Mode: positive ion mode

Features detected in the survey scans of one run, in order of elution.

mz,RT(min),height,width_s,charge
650.125,4.32,7.4e1,4,-
946.142,4.32,6.8e1,3,1
560.261,4.32,6.6e1,2,-
1270.257,4.32,6.5e1,2,-
991.205,4.32,5.4e1,3,-
385.025,4.32,5.3e1,4,-
1072.206,4.32,5.0e1,4,-
738.058,4.32,4.6e1,4,-
558.985,4.32,4.3e1,4,-
385.997,4.32,4.2e1,3,-
736.043,4.32,4.2e1,3,-
543.261,4.33,1.5e2,3,-
384.015,4.33,1.3e2,4,-
542.254,4.33,1.2e2,4,-
503.033,4.33,7.0e1,4,-
703.060,4.33,5.2e1,6,-
556.979,4.33,4.6e1,2,-
1071.180,4.33,4.5e1,2,-
701.052,4.33,4.2e1,4,-
162.098,4.33,4.2e1,2,-
617.347,4.34,7.2e1,4,-
460.028,4.34,5.8e1,3,-
513.244,4.35,1.4e2,4,-
202.127,4.35,6.7e1,30,-
530.254,4.35,6.4e1,4,-
146.065,4.35,6.0e1,39,-
562.239,4.35,5.5e1,4,-
528.242,4.35,5.2e1,4,-
359.129,4.35,4.7e1,3,-
641.174,4.36,5.9e1,3,-
771.244,4.36,1.7e2,3,1
113.966,4.36,8.3e1,18,-
140.995,4.37,9.7e1,14,-
725.241,4.38,6.9e1,4,-
202.129,4.38,6.6e1,18,-
519.044,4.38,5.2e1,7,-
317.063,4.39,6.1e1,6,-
114.960,4.39,5.5e1,14,-
112.018,4.41,5.2e1,12,-
160.045,4.41,2.1e2,3,-
484.247,4.41,2.1e2,3,1
233.092,4.41,1.4e2,3,-
223.109,4.41,1.3e2,3,-
178.087,4.41,4.9e1,3,-
206.081,4.42,1.4e2,4,-
399.027,4.42,1.2e2,3,-
391.055,4.43,4.0e1,5,-
389.109,4.44,5.4e1,3,-
355.176,4.44,4.5e1,2,-
537.001,4.46,1.3e2,3,-
116.966,4.46,4.1e1,8,-
147.934,4.47,5.6e1,13,-
128.954,4.47,4.7e1,19,-
742.235,4.47,5.2e1,4,-
141.960,4.48,9.2e1,9,-
149.935,4.48,6.7e1,86,-
438.243,4.49,1.7e2,4,-
207.140,4.49,1.6e2,3,-
189.127,4.49,6.1e1,3,-
711.183,4.50,1.9e2,2,1
147.046,4.50,1.2e2,2,-
145.956,4.50,1.1e2,19,-
182.084,4.50,4.7e1,2,-
138.981,4.51,1.3e2,19,-
186.972,4.51,1.2e2,3,-
139.989,4.51,6.3e1,13,-
297.085,4.52,4.3e1,13,-
632.087,4.52,9.1e1,2,-
363.144,4.53,2.0e2,2,-
342.214,4.53,1.4e2,3,-
1285.236,4.53,1.0e2,5,1
1503.356,4.53,7.1e1,2,-
960.282,4.53,5.9e1,3,-
1279.233,4.53,5.4e1,6,-
1918.343,4.53,4.3e1,3,-
1348.272,4.53,4.3e1,2,-
582.373,4.54,2.2e2,3,-
581.702,4.54,2.0e2,3,-
434.435,4.54,1.9e2,3,-
582.566,4.54,1.6e2,4,-
1789.441,4.54,1.6e2,4,1
871.294,4.54,1.4e2,2,-
163.134,4.54,1.2e2,3,-
583.055,4.54,1.2e2,4,-
1359.335,4.54,9.9e1,3,1
580.543,4.54,9.2e1,6,-
1788.447,4.54,8.5e1,3,-
1283.233,4.54,8.4e1,4,1
585.194,4.54,7.0e1,4,-
1503.840,4.54,6.9e1,4,-
1735.517,4.54,5.7e1,3,-
923.147,4.55,2.2e2,4,1
1157.347,4.55,2.1e2,4,-
1064.199,4.55,2.0e2,5,1
434.878,4.55,1.7e2,3,-
1163.358,4.55,1.4e2,3,1
1195.305,4.55,1.3e2,3,1
435.879,4.55,1.2e2,3,-
1346.251,4.55,9.5e1,4,1
436.465,4.55,7.9e1,2,-
